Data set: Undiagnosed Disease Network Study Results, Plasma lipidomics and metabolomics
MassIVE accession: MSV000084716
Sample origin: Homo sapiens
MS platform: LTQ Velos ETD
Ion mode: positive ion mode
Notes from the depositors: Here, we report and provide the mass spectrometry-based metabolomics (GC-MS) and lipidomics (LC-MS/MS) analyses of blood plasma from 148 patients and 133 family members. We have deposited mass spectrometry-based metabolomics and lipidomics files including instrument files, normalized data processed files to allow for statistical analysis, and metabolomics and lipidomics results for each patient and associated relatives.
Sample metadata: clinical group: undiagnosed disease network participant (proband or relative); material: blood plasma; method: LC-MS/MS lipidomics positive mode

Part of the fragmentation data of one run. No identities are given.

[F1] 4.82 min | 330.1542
312.2038|1000 270.1942|784 186.0798|732 313.2371|621 266.3253|541 213.1867|288 288.1557|280 269.2840|257 254.0267|244 272.1630|219
255.2672|203 302.2364|186 289.2187|165 294.2994|164 298.2695|164 253.1782|154 183.0878|148 303.2475|145 72.9767|141 267.2668|140
99.1374|138 274.1541|125 221.2046|121 119.9234|121 203.1733|111 145.1462|106 270.9307|105 223.2238|91 248.8021|89 314.0742|87
258.1003|85 284.3069|81 201.2506|72 252.0227|71 308.9640|71 196.1821|66

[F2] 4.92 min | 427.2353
315.1497|1000 185.0972|693 410.3403|385 409.1786|366 334.0161|345 297.1430|240 269.1740|153 344.9876|134 203.0189|130 367.0782|109
369.0810|93 129.1130|54

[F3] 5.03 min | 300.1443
283.2442|1000 282.1535|740 239.9529|487 258.0061|292 168.0854|235 200.1112|198 286.1771|164 241.1117|123 151.8380|110 188.1693|108
257.1327|100 189.1752|99 169.2177|96 270.2172|59 244.1257|56 254.1784|49 271.9180|45

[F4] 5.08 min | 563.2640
507.2050|1000 545.4782|609 503.0928|394 544.3682|260 505.0154|235 497.1733|184 517.1777|170 520.1625|135 519.0760|135 387.2148|134
505.9201|134 546.5329|129 527.3426|122 451.0534|109 480.7785|105 462.3130|100 551.7070|98 470.9170|86 487.2993|81 371.1609|80
321.1922|78 520.9611|76 478.8802|74 444.7773|69 522.6379|67 491.0620|65 408.8621|63 415.6983|61 359.2651|57 513.1371|53
345.2039|52 532.9745|48 429.2151|47 509.3952|45 503.9623|44 453.2864|43

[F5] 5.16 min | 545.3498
478.3602|1000 485.1110|274 498.5937|268 527.2229|190 536.3966|174 503.1382|132 487.1058|129 528.2026|118 479.2510|89 534.1396|81
500.9160|77 345.0961|77 502.4613|75 488.1850|71 526.3560|67 489.2426|66 353.1799|65 472.4259|65 509.8722|62 445.4278|60
539.5551|56 367.3433|52 364.3673|48 494.8281|48 251.7460|45

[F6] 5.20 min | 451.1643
395.0892|1000 387.1201|332 433.0765|298 410.1606|77 358.2431|50

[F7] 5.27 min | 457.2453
156.1381|1000 439.3571|175 157.1418|114 104.9922|100 374.9412|64 128.9547|59 372.1653|58 125.8794|46 133.0860|45 416.1624|44
169.8490|43 372.8685|43 455.7068|43 366.8190|41 166.9739|40

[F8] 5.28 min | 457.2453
439.1609|1000 399.1111|542 397.0556|418 412.8857|329 416.2527|213 440.3783|204 410.3452|151 280.9707|114 411.3683|112 358.3462|108
374.9516|106 398.1185|99 338.7514|96 394.9809|95 356.7468|93 329.3851|90 429.2151|88 399.8184|82 427.3140|75 372.1557|75
448.0005|74 442.4397|72 357.3586|72 415.1794|68 325.1852|65 425.3560|65 385.7214|63 422.3747|62 327.1199|60 229.1642|58
383.1187|50 340.4003|49 443.1296|49 384.2899|48 297.1797|47 373.1108|45

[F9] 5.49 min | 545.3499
478.3487|1000 527.2817|510 445.4425|337 444.5322|302 387.1798|145 536.4730|137 509.0668|128 528.1713|124 454.2837|112 519.0928|112
206.2145|102 501.2602|100 463.0681|97 430.2351|90 534.1246|84 485.0522|83 459.8361|82 446.4254|70 230.2675|65 486.9864|63
342.4020|63 425.5081|61 486.1766|59 299.3347|59 468.4436|56 433.2684|55 305.1208|50 359.9817|46 453.2673|42 417.2344|41

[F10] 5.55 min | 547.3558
133.0858|1000 371.1620|838 404.2335|232 177.1118|220 292.2347|176 291.2287|167 134.0883|157 482.7799|135 515.9467|127 534.4390|124
145.1672|119 108.0913|118 324.7278|112 251.8398|110

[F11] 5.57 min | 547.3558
530.3492|1000 529.3759|890 487.1285|147 528.3679|95 371.2240|61 538.1947|60 503.0949|54 488.1205|42 540.9919|41 489.1498|40

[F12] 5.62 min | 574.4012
133.0859|1000 177.1122|419 102.0673|348 124.0806|242 146.0940|94 221.1384|73 155.0990|70 199.1243|52

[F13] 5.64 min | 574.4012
524.7444|1000 520.4786|686 381.3986|121 422.8835|99 395.9588|87 556.4813|81 559.3438|80 574.4087|78 565.7891|68 366.7718|68
411.6535|64 410.6715|61 389.4053|57 352.1914|51 221.2157|51 548.4484|51 295.8723|44 444.6890|44 433.4713|43 488.3048|43
455.7475|40

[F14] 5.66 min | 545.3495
445.1103|1000 485.2135|248 459.2778|204 436.2936|182 444.0717|169 537.0283|150 446.0953|129 273.7054|126 509.2224|118 527.2222|115
258.1109|114 508.4992|104 423.0563|94 289.0468|88 536.1076|88 185.1089|87 446.9714|85 513.1627|76 500.3068|73 426.2613|62
486.8768|53 369.2377|50 463.4818|45

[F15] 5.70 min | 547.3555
530.3616|1000 529.3191|872 538.2442|266 538.8996|94 371.2007|69 486.6920|62 488.8831|59 487.5046|41

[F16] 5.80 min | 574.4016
524.6738|1000 556.3922|777 520.4578|422 557.3685|321 422.7259|115 411.6751|100 548.3848|91 565.8516|88 555.3513|74 400.4780|66
381.1740|63 389.6934|60 367.7359|57 466.9016|57 229.8977|56 488.2973|56 503.0472|53 251.8176|53 396.0471|53 543.4775|49
356.7089|48 352.0839|47 559.2877|46 337.0993|46 514.1183|42

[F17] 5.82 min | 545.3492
502.8686|1000 446.3516|795 490.9482|766 527.4167|698 444.4275|615 488.2768|534 289.1280|439 489.2673|347 526.3843|307 417.3471|293
133.1098|277 384.0906|261 528.1084|217 466.1845|211 445.4051|194 483.1690|189 330.2684|175 462.9811|167 385.1034|164 228.1154|156
225.1780|134 236.2095|110 453.5158|105 509.3979|104 186.1767|95 513.4876|83 457.3665|81 147.1057|78 359.8506|77 426.8886|72
338.9983|54

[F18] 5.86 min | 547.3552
529.3052|1000 530.3438|836 538.1525|478 371.2492|92 475.0870|86 538.9088|78 486.8017|75 488.8109|74 133.0500|53 309.1625|43
487.4927|40

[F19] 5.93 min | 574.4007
556.4673|1000 481.2766|661 514.0820|474 488.4812|467 507.9462|377 502.3065|376 466.8549|371 503.0825|360 555.6094|310 557.5641|305
524.8165|269 516.4598|214 487.4290|200 472.3806|196 454.7353|186 410.8839|181 355.1736|156 423.3210|146 539.3233|136 548.2427|124
177.1669|110 342.9315|109 515.2020|105 393.9355|100 526.5817|98 377.8615|97 565.4795|93 529.6960|92 495.3531|92 221.1807|91
468.4579|88 520.5340|87 455.5165|86 518.1260|80 293.1779|78 431.2119|69

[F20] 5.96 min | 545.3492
499.3066|1000 526.3964|409 382.1620|365 527.4091|350 513.4175|204 357.7474|139 445.3420|132 185.1630|129 415.4325|101 387.2406|77
489.4193|64 486.2323|61

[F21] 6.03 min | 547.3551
530.3722|1000 529.3080|851 487.2008|88 488.2947|85 371.1429|64 538.7164|61 541.1818|59 221.1667|54 532.3693|49 505.4937|41

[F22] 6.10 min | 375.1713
319.1090|1000 375.1720|613 263.0466|452

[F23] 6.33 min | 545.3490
491.8261|1000 487.5162|975 527.2473|237 184.0357|230 526.2125|190 536.4929|172 371.2426|155 518.7331|127 404.1537|100 426.2581|94
415.1216|92 386.0272|90 393.2683|82 400.9218|81 448.1891|62 529.9431|59 484.9576|58 503.4308|50 382.1299|49 486.7538|47
243.1385|46 478.0669|44

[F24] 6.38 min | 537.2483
520.1325|1000 528.1528|982 479.1466|806 519.3219|687 504.1075|485 528.8728|309 518.4855|252 437.1310|232 477.3617|212 443.7628|200
476.5008|161 281.0596|129 501.3942|117 399.3117|115 282.0481|108 385.1521|104 425.0047|102 406.7854|101 455.1323|87 503.0308|81
483.3255|81 422.7484|79 492.9868|78 480.0155|77 478.2037|70 420.3920|69 495.1423|67 484.3761|65 491.8142|58 357.1303|55
461.3962|55 395.2358|53 445.2829|52 419.1558|50 505.3701|49 405.2362|49

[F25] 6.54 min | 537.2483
479.1797|1000 520.1789|321 528.3351|288 519.3596|230 477.1941|114 529.1236|85 504.1921|76 518.6152|56 495.4193|50 476.1922|42
437.2935|41

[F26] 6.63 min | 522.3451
504.3185|1000 184.0254|753 185.0135|341 186.0653|223 503.3582|167 485.3783|80 486.3422|67 457.4012|52 502.3033|41 467.4434|41

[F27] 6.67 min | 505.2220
487.3757|1000 445.3522|881 486.4211|673 488.4512|505 467.4224|442 407.3590|391 468.4460|298 446.2699|268 469.4543|265 444.6518|202
404.7302|115 364.3669|104 363.2190|78 428.2271|75 423.3491|72 361.1844|71 362.3205|71 489.3503|71 434.0451|62 385.3635|56
391.0217|53 429.2222|50 493.7972|49 405.3524|48 277.2152|44

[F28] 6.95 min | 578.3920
520.3522|1000 559.5025|466 560.4986|442 561.5071|161 541.5114|103 569.6313|103 519.2593|86 535.2820|74 518.4037|61 517.4409|61
542.5100|59 524.6855|51 549.2152|47 523.4583|46 165.1574|45 446.3757|43 425.0634|43

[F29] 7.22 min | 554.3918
537.3646|1000 496.3167|927 536.0861|197 518.3347|76 498.2773|66 283.9850|63 495.2999|63 524.3959|61 255.0722|51 447.3241|50

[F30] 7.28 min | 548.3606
530.3641|1000 529.3823|770 184.0604|306 185.0773|98 531.4724|54

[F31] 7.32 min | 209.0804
149.0180|1000 191.0152|825 166.9855|479

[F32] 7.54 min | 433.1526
377.0587|1000 335.1456|840 279.0835|265 320.9905|255 271.2200|116 215.1150|98 244.9429|72 223.0008|55

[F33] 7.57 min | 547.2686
184.0730|1000 104.1066|414 185.0764|85 528.3450|74 529.3506|44

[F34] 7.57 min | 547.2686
528.3784|1000 529.3770|977 184.0308|348 530.3843|243 491.2416|174 487.2282|51

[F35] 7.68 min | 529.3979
512.4434|1000 511.4998|940 184.0808|446 185.0619|62

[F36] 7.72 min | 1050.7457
184.0733|1000 104.1068|598 522.3560|562 529.3992|557 511.3889|101 504.3453|95 523.3586|42

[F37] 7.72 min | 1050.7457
522.3462|1000 529.3824|998 632.4753|336 625.4001|318 511.3702|152 504.3216|144 536.3586|67 543.4070|60 528.5130|41

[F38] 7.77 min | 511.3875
452.3432|1000 493.4222|40

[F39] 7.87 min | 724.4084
638.3453|1000 713.7515|237 637.4534|203 715.2945|183 706.6190|121 707.7047|111 621.4052|104 665.5997|64 649.8982|64 581.3481|50
634.3696|41

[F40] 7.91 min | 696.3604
637.2626|1000 659.3009|262 638.2909|103 679.4756|80 660.3236|70
